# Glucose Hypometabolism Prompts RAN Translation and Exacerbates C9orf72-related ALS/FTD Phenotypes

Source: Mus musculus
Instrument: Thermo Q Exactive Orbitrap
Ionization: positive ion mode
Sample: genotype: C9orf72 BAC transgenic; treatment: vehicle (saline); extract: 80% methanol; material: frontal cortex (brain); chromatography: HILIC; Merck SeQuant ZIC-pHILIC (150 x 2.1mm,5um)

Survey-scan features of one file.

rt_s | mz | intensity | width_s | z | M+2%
338 | 301.186 | 3.0e4 | 8 | - | -
338 | 218.050 | 2.9e4 | 10 | - | -
338 | 230.230 | 2.5e4 | 38 | - | -
339 | 249.106 | 2.3e5 | 10 | 1 | -
339 | 146.111 | 1.7e5 | 10 | - | -
339 | 86.071 | 1.1e5 | 13 | - | -
339 | 186.091 | 6.3e4 | 21 | - | -
339 | 158.029 | 5.8e4 | 13 | - | -
339 | 581.700 | 4.2e4 | 17 | - | -
339 | 173.116 | 4.2e4 | 16 | - | -
339 | 231.144 | 3.4e4 | 9 | - | -
339 | 377.227 | 3.0e4 | 30 | - | -
339 | 203.138 | 2.5e4 | 10 | - | -
339 | 133.063 | 2.1e4 | 9 | - | -
340 | 152.021 | 2.3e5 | 14 | - | -
340 | 155.092 | 1.8e5 | 16 | - | -
340 | 217.014 | 9.3e4 | 14 | - | -
340 | 148.042 | 6.5e4 | 10 | - | -
340 | 219.012 | 4.7e4 | 13 | - | -
340 | 279.130 | 3.8e4 | 10 | - | -
340 | 253.060 | 3.6e4 | 10 | - | -
340 | 438.072 | 3.0e4 | 9 | - | -
342 | 114.062 | 3.3e5 | 8 | - | -
342 | 170.096 | 2.0e5 | 29 | 1 | -
342 | 140.106 | 1.9e5 | 232 | - | -
342 | 178.122 | 1.5e5 | 25 | - | -
342 | 114.059 | 1.3e5 | 12 | - | -
342 | 709.944 | 4.9e4 | 29 | - | -
342 | 163.123 | 4.4e4 | 21 | - | -
342 | 176.037 | 4.0e4 | 10 | - | -
342 | 262.980 | 3.9e4 | 21 | - | -
342 | 322.908 | 3.7e4 | 26 | - | -
342 | 220.001 | 3.4e4 | 5 | - | -
342 | 137.107 | 3.4e4 | 64 | - | -
342 | 161.117 | 2.7e4 | 77 | - | -
342 | 112.039 | 2.6e4 | 13 | - | -
342 | 204.122 | 2.5e4 | 36 | - | -
342 | 178.035 | 2.0e4 | 14 | - | -
343 | 166.072 | 1.9e5 | 17 | - | -
343 | 87.044 | 1.5e5 | 17 | - | -
343 | 179.063 | 5.7e4 | 54 | - | -
343 | 175.143 | 5.7e4 | 12 | - | -
343 | 596.710 | 3.4e4 | 12 | - | -
343 | 192.101 | 3.0e4 | 12 | - | -
343 | 111.091 | 2.7e4 | 21 | - | -
343 | 233.149 | 2.3e4 | 13 | - | -
343 | 907.558 | 2.2e4 | 21 | - | -
344 | 146.980 | 2.3e5 | 48 | - | -
344 | 130.122 | 1.5e5 | 22 | - | -
344 | 149.071 | 5.3e4 | 83 | - | -
344 | 137.070 | 4.9e4 | 35 | - | -
344 | 206.027 | 2.9e4 | 38 | - | -
344 | 225.195 | 2.3e4 | 8 | - | -
344 | 172.075 | 2.3e4 | 18 | - | -
344 | 159.099 | 1.8e4 | 23 | - | -
344 | 538.161 | 1.8e4 | 7 | - | -
346 | 233.914 | 2.6e4 | 30 | - | -
346 | 118.065 | 2.6e4 | 27 | - | -
346 | 173.078 | 2.0e4 | 26 | - | -
347 | 179.994 | 2.4e4 | 12 | - | -
347 | 196.063 | 1.8e4 | 5 | - | -
348 | 218.127 | 6.3e4 | 13 | - | -
348 | 159.065 | 1.8e4 | 9 | - | -
350 | 150.091 | 2.0e5 | 20 | - | -
350 | 208.096 | 5.4e4 | 17 | - | -
350 | 311.021 | 5.1e4 | 21 | - | -
350 | 381.161 | 3.8e4 | 9 | - | -
350 | 684.199 | 2.5e4 | 62 | - | -
351 | 366.151 | 4.3e4 | 8 | - | -
351 | 154.122 | 1.9e4 | 31 | - | -
352 | 216.170 | 1.4e5 | 13 | 1 | -
352 | 148.112 | 5.4e4 | 23 | - | -
352 | 311.145 | 4.0e4 | 10 | - | -
352 | 153.138 | 3.0e4 | 21 | - | -
352 | 97.039 | 2.9e4 | 59 | - | -
352 | 187.180 | 2.4e4 | 34 | - | -
352 | 470.990 | 2.3e4 | 13 | - | -
352 | 339.140 | 2.2e4 | 8 | - | -
352 | 199.000 | 2.0e4 | 12 | - | -
352 | 611.182 | 1.9e4 | 27 | - | -
352 | 202.107 | 1.9e4 | 16 | - | -
354 | 325.153 | 9.4e4 | 10 | - | -
354 | 268.088 | 7.0e4 | 22 | - | -
354 | 134.081 | 6.2e4 | 14 | - | -
354 | 384.070 | 5.0e4 | 21 | - | -
354 | 160.096 | 3.0e4 | 21 | - | -
354 | 83.063 | 2.6e4 | 12 | - | -
354 | 200.106 | 2.2e4 | 29 | - | -
354 | 117.065 | 2.2e4 | 48 | - | -
354 | 181.052 | 2.0e4 | 6 | - | -
355 | 479.190 | 1.4e5 | 13 | 1 | -
355 | 268.118 | 7.8e4 | 16 | - | -
355 | 305.013 | 5.1e4 | 18 | - | -
355 | 268.131 | 4.6e4 | 10 | - | -
355 | 275.074 | 3.7e4 | 9 | - | -
355 | 555.090 | 3.6e4 | 14 | - | -
355 | 129.146 | 2.0e4 | 30 | - | -
355 | 343.043 | 2.0e4 | 13 | - | -
355 | 168.112 | 1.8e4 | 34 | - | -
356 | 196.107 | 1.2e5 | 13 | - | -
